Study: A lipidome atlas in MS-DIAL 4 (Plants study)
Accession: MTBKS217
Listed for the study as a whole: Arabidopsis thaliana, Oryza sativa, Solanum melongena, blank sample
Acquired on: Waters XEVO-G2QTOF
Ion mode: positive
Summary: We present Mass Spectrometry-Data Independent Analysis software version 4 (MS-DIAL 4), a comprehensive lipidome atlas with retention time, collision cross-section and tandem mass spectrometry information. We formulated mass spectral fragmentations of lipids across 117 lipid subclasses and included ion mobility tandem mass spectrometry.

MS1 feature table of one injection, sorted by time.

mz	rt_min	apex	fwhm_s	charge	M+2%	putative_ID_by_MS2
261.149	3.17	1.0e4	8	-	-
450.352	3.17	9.7e3	9	-	-
209.081	3.17	8.0e3	11	-	-
413.263	3.17	6.2e3	8	-	-
424.792	3.17	3.8e3	13	2	-
113.134	3.17	2.8e3	6	-	-
592.454	3.20	2.3e4	6	1	-
371.314	3.20	5.8e3	8	-	-
430.803	3.20	4.1e3	6	-	-
826.593	3.23	1.6e4	10	1	-
408.771	3.23	3.6e3	12	-	-
784.546	3.26	9.8e4	8	1	14
736.493	3.26	3.0e4	15	-	-
858.525	3.26	2.2e4	14	-	-
409.778	3.26	6.1e3	8	-	-
580.457	3.30	2.2e4	8	-	-
810.562	3.30	3.2e3	24	-	-
790.557	3.30	2.8e3	8	-	-
750.506	3.33	1.3e5	8	1	12	PC 34:6, C42H72NO8P [M+H]+
850.594	3.33	1.5e4	10	1	19
806.528	3.33	1.2e4	14	1	-
425.800	3.33	5.7e3	10	2	-
338.341	3.37	2.0e5	6	1	-
738.507	3.37	5.2e4	8	1	-
761.496	3.37	1.1e4	6	-	-
909.537	3.40	1.8e4	8	-	-
762.513	3.40	1.7e4	12	1	-
594.472	3.44	1.2e5	8	1	8	C35H64NO6+
397.382	3.44	6.9e4	8	-	-
953.565	3.44	3.5e4	12	-	-
928.596	3.47	4.8e4	7	-	-
419.315	3.47	8.6e3	9	-	-
551.423	3.51	9.8e5	7	1	9
568.426	3.51	1.3e5	7	-	-
569.432	3.51	1.1e5	7	1	-
752.522	3.51	5.6e4	9	1	-
740.519	3.51	2.8e4	17	-	-
567.418	3.51	1.4e4	11	-	-
764.531	3.55	3.9e6	7	1	16
747.501	3.55	3.6e4	9	-	-
